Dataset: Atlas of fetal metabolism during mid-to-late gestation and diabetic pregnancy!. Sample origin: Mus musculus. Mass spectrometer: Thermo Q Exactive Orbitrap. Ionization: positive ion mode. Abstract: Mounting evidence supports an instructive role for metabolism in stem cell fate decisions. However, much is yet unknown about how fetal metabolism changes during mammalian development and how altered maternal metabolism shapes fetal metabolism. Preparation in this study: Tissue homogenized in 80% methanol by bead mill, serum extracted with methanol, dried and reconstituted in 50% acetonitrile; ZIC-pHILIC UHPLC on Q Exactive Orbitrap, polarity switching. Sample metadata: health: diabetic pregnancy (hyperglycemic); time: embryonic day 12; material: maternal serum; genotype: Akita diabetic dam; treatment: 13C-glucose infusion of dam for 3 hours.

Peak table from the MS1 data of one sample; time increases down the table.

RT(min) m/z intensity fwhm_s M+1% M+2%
3.49 257.980 6.3e4 22 - -
3.49 156.041 4.5e4 19 - -
3.49 215.102 4.2e4 95 - -
3.49 234.150 3.9e4 41 - -
3.49 203.102 3.4e4 89 - -
3.49 251.077 3.3e4 25 - -
3.49 88.022 2.7e4 25 - -
3.49 184.096 2.6e4 48 - -
3.49 307.112 2.5e4 29 - -
3.49 231.043 2.4e4 13 - -
3.49 253.024 2.1e4 13 - -
3.49 230.101 2.0e4 22 - -
3.49 431.096 1.8e4 29 - -
3.54 258.108 2.6e5 32 - -
3.54 212.086 5.0e4 64 - -
3.54 267.097 4.9e4 38 - -
3.54 404.165 3.4e4 57 - -
3.54 220.081 2.6e4 51 - -
3.54 273.107 1.9e4 35 - -
3.54 134.010 1.8e4 13 - -
3.60 239.138 4.0e5 129 14 -
3.60 173.092 3.9e5 48 8 -
3.60 242.113 1.4e5 39 - -
3.60 124.039 9.9e4 41 - -
3.60 229.081 5.8e4 35 - -
3.60 247.092 3.2e4 58 - -
3.60 282.327 3.2e4 35 - -
3.60 165.113 2.8e4 89 - -
3.60 193.082 2.4e4 19 - -
3.60 321.128 2.4e4 45 - -
3.60 278.122 1.8e4 35 - -
3.60 222.096 1.7e4 19 - -
3.65 213.052 7.8e4 29 - -
3.65 200.164 6.2e4 51 - -
3.65 166.142 4.2e4 26 - -
3.65 178.107 3.7e4 45 - -
3.65 167.045 3.5e4 29 - -
3.65 384.178 2.3e4 39 - -
3.65 245.095 2.2e4 35 - -
3.65 201.086 2.1e4 58 - -
